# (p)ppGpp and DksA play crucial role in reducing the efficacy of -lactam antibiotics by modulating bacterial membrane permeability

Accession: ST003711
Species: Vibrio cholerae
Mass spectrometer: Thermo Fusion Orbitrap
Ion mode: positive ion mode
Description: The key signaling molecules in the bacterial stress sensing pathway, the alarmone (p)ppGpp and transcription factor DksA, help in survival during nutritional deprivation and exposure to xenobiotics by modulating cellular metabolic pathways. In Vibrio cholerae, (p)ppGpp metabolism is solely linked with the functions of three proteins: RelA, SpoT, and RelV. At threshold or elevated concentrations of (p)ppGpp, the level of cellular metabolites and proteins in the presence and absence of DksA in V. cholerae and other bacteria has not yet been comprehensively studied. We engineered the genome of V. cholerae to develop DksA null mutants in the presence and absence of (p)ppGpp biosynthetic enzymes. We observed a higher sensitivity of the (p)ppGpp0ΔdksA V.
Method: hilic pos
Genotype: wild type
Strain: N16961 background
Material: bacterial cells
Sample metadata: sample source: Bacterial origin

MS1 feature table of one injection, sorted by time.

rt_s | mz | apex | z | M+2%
1086 | 183.102 | 1.1e4 | - | -
1086 | 269.211 | 9.3e3 | - | -
1086 | 282.279 | 6.5e3 | - | -
1088 | 169.122 | 1.2e4 | - | -
1088 | 129.127 | 6.2e3 | - | -
1090 | 140.115 | 2.2e4 | - | -
1090 | 263.249 | 9.2e3 | - | -
1090 | 171.102 | 8.0e3 | - | -
1090 | 458.629 | 7.3e3 | - | -
1090 | 392.652 | 6.9e3 | - | -
1090 | 306.243 | 6.2e3 | - | -
1091 | 227.201 | 9.2e3 | - | -
1091 | 177.112 | 7.0e3 | - | -
1091 | 135.117 | 6.3e3 | - | -
1093 | 199.169 | 9.1e4 | - | -
1093 | 143.107 | 2.0e4 | - | -
1093 | 104.071 | 1.8e4 | - | -
1093 | 118.069 | 1.4e4 | - | -
1093 | 151.112 | 1.2e4 | - | -
1095 | 141.164 | 1.8e4 | - | -
1095 | 218.034 | 1.4e4 | - | -
1095 | 207.174 | 1.1e4 | - | -
1095 | 195.977 | 1.0e4 | - | -
1095 | 221.154 | 9.1e3 | - | -
1095 | 113.060 | 8.9e3 | - | -
1095 | 218.943 | 7.0e3 | - | -
1097 | 287.222 | 8.5e4 | - | -
1097 | 421.322 | 7.0e3 | - | -
1098 | 95.061 | 1.1e4 | - | -
1098 | 121.101 | 6.1e3 | - | -
1100 | 146.081 | 1.4e4 | - | -
1100 | 444.405 | 7.2e3 | - | -
1102 | 79.021 | 9.8e4 | - | -
1102 | 277.265 | 2.5e4 | - | -
1102 | 187.133 | 6.3e3 | - | -
1104 | 98.975 | 1.7e4 | - | -
1104 | 215.164 | 1.0e4 | - | -
1104 | 122.060 | 9.1e3 | - | -
1106 | 111.117 | 2.9e4 | - | -
1106 | 124.076 | 6.3e3 | - | -
